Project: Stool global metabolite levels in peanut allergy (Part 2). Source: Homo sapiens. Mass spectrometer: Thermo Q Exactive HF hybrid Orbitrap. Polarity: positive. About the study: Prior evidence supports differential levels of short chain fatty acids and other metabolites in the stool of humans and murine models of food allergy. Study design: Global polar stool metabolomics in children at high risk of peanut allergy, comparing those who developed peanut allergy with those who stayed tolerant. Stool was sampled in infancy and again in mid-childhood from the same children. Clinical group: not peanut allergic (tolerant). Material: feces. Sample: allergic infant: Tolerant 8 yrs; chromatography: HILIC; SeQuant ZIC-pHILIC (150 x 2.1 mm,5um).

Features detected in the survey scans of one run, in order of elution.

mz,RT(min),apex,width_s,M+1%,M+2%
185.118,3.80,1.2e5,43,-,-
244.096,3.82,4.1e5,44,11,-
325.177,3.82,3.6e5,47,-,-
88.076,3.82,2.4e5,21,-,-
200.092,3.82,1.5e5,18,-,-
206.085,3.84,1.5e5,39,-,-
218.158,3.86,5.2e5,26,-,-
156.102,3.86,4.5e5,30,-,-
152.017,3.86,2.8e5,12,-,-
264.088,3.86,2.4e5,33,-,-
252.133,3.86,2.4e5,18,-,-
236.111,3.86,2.1e5,21,-,-
154.087,3.86,1.5e5,15,-,-
309.086,3.89,5.2e5,52,18,-
103.087,3.89,4.3e5,13,-,-
176.074,3.89,4.2e5,35,-,-
239.140,3.89,3.1e5,25,-,-
210.076,3.89,2.9e5,29,-,-
211.133,3.89,2.2e5,17,-,-
142.062,3.89,1.7e5,15,-,-
273.125,3.89,1.4e5,33,-,-
140.035,3.89,1.2e5,9,-,-
244.098,3.91,3.7e5,35,-,-
144.983,3.91,3.0e5,33,-,-
323.158,3.91,2.8e5,91,-,-
198.053,3.91,2.7e5,12,-,-
213.099,3.91,2.4e5,17,-,-
236.092,3.91,2.3e5,27,-,-
152.071,3.91,2.2e5,30,-,-
255.064,3.91,1.8e5,16,-,-
267.135,3.91,1.5e5,12,-,-
181.026,3.91,1.2e5,13,-,-
204.124,3.91,1.2e5,23,-,-
284.198,3.93,6.7e5,36,-,-
194.081,3.93,2.3e5,14,-,-
219.113,3.93,1.3e5,15,-,-
243.133,3.93,1.3e5,15,-,-
146.981,3.93,1.1e5,33,-,-
219.086,3.95,3.7e5,13,-,-
167.994,3.95,3.5e5,13,-,-
185.081,3.95,2.6e5,28,-,-
261.146,3.95,1.2e5,64,-,-
245.187,3.97,1.4e5,10,-,-
234.134,3.97,1.4e5,30,-,-
227.129,3.97,1.2e5,32,-,-
323.161,4.00,3.1e5,68,22,-
254.150,4.00,3.1e5,25,-,-
221.121,4.00,1.8e5,17,25,-
241.138,4.00,1.5e5,28,-,-
237.123,4.01,3.4e5,26,-,-
184.097,4.01,2.8e5,56,-,-
252.135,4.01,2.0e5,25,-,-
239.075,4.01,1.4e5,8,-,-
134.064,4.01,1.3e5,27,-,-
261.123,4.01,1.3e5,34,-,-
301.117,4.01,1.2e5,23,-,-
103.039,4.01,1.2e5,12,-,-
100.058,4.03,5.3e5,5,-,-
100.094,4.03,4.6e5,5,-,-
196.097,4.03,4.4e5,15,-,-
309.088,4.03,4.2e5,38,-,-
264.085,4.03,2.2e5,38,-,-
294.156,4.03,1.9e5,36,-,-
236.093,4.03,1.7e5,12,-,-
208.098,4.03,1.7e5,9,-,-
130.087,4.03,1.7e5,9,-,-
293.064,4.03,1.5e5,17,-,-
199.108,4.03,1.1e5,17,-,-
295.166,4.06,5.5e5,29,22,-
194.082,4.06,2.7e5,35,-,-
258.171,4.06,2.1e5,20,-,-
593.337,4.06,1.5e5,13,-,-
239.102,4.06,1.3e5,36,-,-
228.124,4.06,1.3e5,22,-,-
249.127,4.08,6.2e5,23,-,-
210.113,4.08,4.3e5,65,-,-
168.123,4.08,4.1e5,24,-,-
213.099,4.08,2.5e5,36,-,-
95.061,4.08,1.8e5,11,-,-
255.066,4.08,1.2e5,9,-,-
233.096,4.08,1.2e5,24,-,-
183.113,4.10,3.9e5,25,-,-
219.087,4.10,3.7e5,11,-,-
101.073,4.10,2.6e5,9,-,-
203.091,4.10,1.4e5,12,-,-
140.071,4.10,1.4e5,14,-,-
230.102,4.10,1.3e5,19,-,-
113.071,4.10,1.2e5,15,-,-
103.040,4.10,1.2e5,10,-,-
244.119,4.10,1.1e5,63,-,-
120.056,4.10,1.1e5,14,-,-
446.324,4.10,1.1e5,41,-,-
156.102,4.14,3.3e5,24,-,-
151.097,4.16,5.8e5,24,-,-
141.102,4.16,4.8e5,13,-,-
145.098,4.16,2.5e5,4,-,-
130.087,4.16,2.2e5,14,-,-
175.108,4.16,2.0e5,35,-,-
236.184,4.16,1.6e5,43,-,-
109.076,4.16,1.3e5,19,-,-
182.076,4.16,1.2e5,18,-,-
216.123,4.18,2.2e5,23,-,-
302.197,4.18,1.5e5,19,-,-
148.043,4.18,1.1e5,15,-,-
101.073,4.21,2.9e5,10,-,-
219.087,4.21,2.3e5,13,-,-
235.130,4.21,2.0e5,16,-,-
190.018,4.21,1.9e5,13,-,-
100.086,4.21,1.9e5,13,-,-
214.107,4.21,1.5e5,32,-,-
231.134,4.21,1.4e5,31,-,-
128.071,4.21,1.3e5,11,-,-
247.112,4.21,1.2e5,11,-,-
197.093,4.21,1.2e5,9,-,-
151.033,4.23,4.2e5,15,-,-
185.081,4.23,2.0e5,23,-,-
287.068,4.23,1.8e5,44,-,-
190.017,4.23,1.5e5,17,-,-
168.073,4.23,1.1e5,23,-,-
95.061,4.25,2.5e5,15,-,-
287.071,4.25,1.7e5,42,-,-
191.053,4.25,1.7e5,11,-,-
100.094,4.27,6.7e5,10,-,-
100.058,4.27,3.0e5,11,-,-
318.204,4.27,2.9e5,59,-,-
86.097,4.27,2.1e5,7,-,-
194.083,4.27,1.3e5,13,-,-
218.158,4.29,6.1e5,33,-,-
216.123,4.29,2.4e5,14,-,-
76.076,4.29,2.1e5,20,-,-
235.128,4.29,1.8e5,32,-,-
288.288,4.29,1.5e5,42,-,-
133.098,4.29,1.5e5,13,-,-
240.087,4.29,1.5e5,43,-,-
203.091,4.29,1.3e5,23,-,-
198.113,4.29,1.3e5,15,-,-
233.096,4.29,1.2e5,21,-,-
237.123,4.31,4.2e5,48,-,-
302.304,4.31,3.7e5,43,-,-
183.113,4.31,3.3e5,15,-,-
188.140,4.31,3.1e5,15,-,-
191.054,4.31,2.9e5,33,-,-
264.143,4.31,2.5e5,33,-,-
118.109,4.31,2.3e5,19,-,-
197.092,4.31,2.1e5,19,-,-
201.124,4.31,2.1e5,27,-,-
220.154,4.31,1.5e5,13,-,-
234.078,4.31,1.3e5,43,-,-
231.134,4.31,1.2e5,35,-,-
338.343,4.31,1.1e5,29,-,-
169.111,4.31,1.1e5,31,-,-
129.066,4.34,7.2e5,13,-,-
112.040,4.34,6.2e5,14,-,-
302.306,4.34,3.5e5,42,17,-
188.140,4.34,2.7e5,29,-,-
156.114,4.34,2.5e5,11,-,-
194.104,4.34,2.3e5,25,-,-
152.129,4.34,1.8e5,19,-,-
310.151,4.34,1.4e5,22,-,-
174.055,4.34,1.3e5,43,-,-
115.087,4.34,1.2e5,15,-,-
225.087,4.34,1.1e5,59,-,-
134.082,4.35,6.6e5,16,-,-
96.045,4.35,6.4e5,13,-,-
215.139,4.35,3.6e5,28,-,-
211.108,4.35,3.1e5,26,-,-
294.153,4.35,2.2e5,34,-,-
111.056,4.35,1.7e5,20,-,-
100.095,4.35,1.7e5,6,-,-
130.087,4.35,1.6e5,20,-,-
204.123,4.35,1.5e5,23,-,-
166.087,4.35,1.3e5,14,-,-
180.102,4.35,1.2e5,19,-,-
144.066,4.35,1.1e5,44,-,-
226.118,4.38,2.1e5,7,-,-
164.074,4.38,2.1e5,18,-,-
288.291,4.38,1.7e5,34,-,-
230.095,4.38,1.2e5,20,-,-
140.035,4.40,2.8e5,34,-,-
193.122,4.40,1.9e5,22,-,-
128.090,4.42,1.8e5,12,-,-
196.097,4.42,1.8e5,20,-,-
170.081,4.42,1.7e5,23,-,-
155.071,4.42,1.1e5,29,-,-
237.124,4.44,4.5e5,40,21,-
218.159,4.44,4.5e5,11,-,-
144.983,4.44,3.1e5,18,-,-
156.114,4.44,2.7e5,19,-,-
191.085,4.44,2.1e5,23,-,-
252.122,4.44,1.6e5,55,-,-
106.033,4.44,1.4e5,18,-,-
168.066,4.44,1.2e5,25,-,-
157.061,4.46,1.9e5,16,-,-
199.108,4.46,1.8e5,15,-,-
111.045,4.46,1.8e5,11,-,-
216.124,4.46,1.5e5,14,-,-
245.094,4.46,1.4e5,55,-,-
206.082,4.46,1.4e5,21,-,-
215.139,4.48,4.5e5,29,-,-
150.055,4.50,3.8e5,18,-,-
